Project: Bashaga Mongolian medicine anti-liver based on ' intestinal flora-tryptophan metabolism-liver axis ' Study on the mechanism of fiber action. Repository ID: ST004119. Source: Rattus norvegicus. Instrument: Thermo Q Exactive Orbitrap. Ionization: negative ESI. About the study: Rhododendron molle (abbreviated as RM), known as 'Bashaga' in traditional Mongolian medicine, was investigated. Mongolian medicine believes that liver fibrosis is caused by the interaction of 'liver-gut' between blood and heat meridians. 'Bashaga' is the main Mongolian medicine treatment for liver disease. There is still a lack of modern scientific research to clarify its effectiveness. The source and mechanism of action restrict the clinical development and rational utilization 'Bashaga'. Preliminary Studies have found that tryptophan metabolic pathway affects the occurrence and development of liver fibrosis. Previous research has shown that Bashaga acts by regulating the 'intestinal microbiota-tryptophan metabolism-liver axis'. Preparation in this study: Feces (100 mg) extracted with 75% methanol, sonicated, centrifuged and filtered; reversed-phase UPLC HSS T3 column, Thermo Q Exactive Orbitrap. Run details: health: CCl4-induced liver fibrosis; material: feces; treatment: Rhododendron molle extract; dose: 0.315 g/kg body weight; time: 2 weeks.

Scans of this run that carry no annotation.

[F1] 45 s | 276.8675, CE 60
73.4806 : 59%
92.3418 : 100%
98.5714 : 69%
118.9651 : 79%
133.2059 : 66%
166.2636 : 63%
217.6492 : 65%
220.7357 : 63%

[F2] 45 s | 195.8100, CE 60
61.9869 : 19%
103.9187 : 100%

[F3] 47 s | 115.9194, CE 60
99.9244 : 100%

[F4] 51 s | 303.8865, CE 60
52.3457 : 52%
61.6547 : 50%
61.9870 : 58%
62.4687 : 52%
62.7951 : 55%
92.3412 : 100%
92.3462 : 69%
103.9190 : 76%
117.2156 : 55%

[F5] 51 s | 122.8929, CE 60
57.2901 : 25%
63.0384 : 29%
75.6831 : 25%
82.1535 : 26%
87.9239 : 100%
92.3433 : 35%

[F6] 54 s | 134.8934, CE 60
52.8247 : 89%
54.5244 : 69%
80.5992 : 98%
81.2269 : 87%
90.5882 : 100%
113.5389 : 94%
126.0817 : 85%

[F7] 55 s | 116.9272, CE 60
99.9243 : 100%
100.9244 : 9%
116.9271 : 15%

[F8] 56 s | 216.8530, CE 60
61.9869 : 81%
90.9823 : 3%
99.9243 : 46%
122.8930 : 3%
124.8899 : 100%

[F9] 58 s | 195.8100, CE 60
61.9869 : 20%
103.9187 : 100%

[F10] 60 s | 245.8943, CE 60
61.9869 : 100%

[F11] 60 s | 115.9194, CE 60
99.9243 : 100%

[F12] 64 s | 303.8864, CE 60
63.2206 : 75%
82.8915 : 100%
99.9238 : 96%
203.8563 : 92%

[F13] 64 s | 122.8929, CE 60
56.1997 : 22%
56.8940 : 20%
87.9238 : 100%
88.5322 : 26%
92.3442 : 27%
92.8507 : 32%

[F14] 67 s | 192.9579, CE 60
61.9869 : 100%
101.9234 : 11%

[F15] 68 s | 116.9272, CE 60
99.9243 : 100%
100.9244 : 12%
116.9271 : 15%

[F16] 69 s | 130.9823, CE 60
58.9972 : 3%
61.9869 : 55%
74.9922 : 100%
75.9932 : 11%
102.9871 : 20%

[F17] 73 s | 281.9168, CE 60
61.9869 : 100%
62.1103 : 3%
64.2404 : 3%
88.4724 : 3%
92.3437 : 12%
93.3894 : 4%
102.4585 : 4%
110.4477 : 3%
140.4013 : 3%
187.3133 : 5%
216.3802 : 4%

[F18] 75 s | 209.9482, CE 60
61.9869 : 100%

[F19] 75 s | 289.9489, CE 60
61.9869 : 100%
102.9870 : 3%

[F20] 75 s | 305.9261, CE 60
61.9869 : 100%

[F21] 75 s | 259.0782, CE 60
53.0022 : 53%
61.9868 : 62%
74.9922 : 100%
83.9923 : 78%
102.9873 : 77%
129.9983 : 79%
132.8883 : 60%

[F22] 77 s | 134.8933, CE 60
61.9869 : 73%
99.9243 : 77%
122.8926 : 100%

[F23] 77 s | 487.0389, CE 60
61.9866 : 22%
62.6315 : 23%
80.2205 : 27%
91.4380 : 26%
92.3437 : 40%
102.9872 : 100%
150.3231 : 27%
246.9628 : 31%

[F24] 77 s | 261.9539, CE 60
61.9869 : 100%
92.9581 : 4%
102.9871 : 4%

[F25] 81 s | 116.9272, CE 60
99.9243 : 100%
100.9244 : 8%
116.9271 : 15%

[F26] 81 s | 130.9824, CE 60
61.9869 : 100%
63.3092 : 3%
67.7016 : 3%
73.1639 : 3%
74.9922 : 30%
92.3423 : 9%
92.6243 : 4%
95.6541 : 4%
120.8291 : 3%

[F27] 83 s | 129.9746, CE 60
61.9869 : 100%
74.9923 : 4%

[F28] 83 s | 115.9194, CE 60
99.9243 : 100%

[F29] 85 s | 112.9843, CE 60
60.5571 : 73%
67.2280 : 74%
68.2411 : 65%
91.6149 : 61%
92.3399 : 100%
92.3449 : 83%
93.8089 : 72%
103.0750 : 70%

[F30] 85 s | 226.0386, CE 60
79.9557 : 15%
80.9636 : 100%
102.9872 : 5%
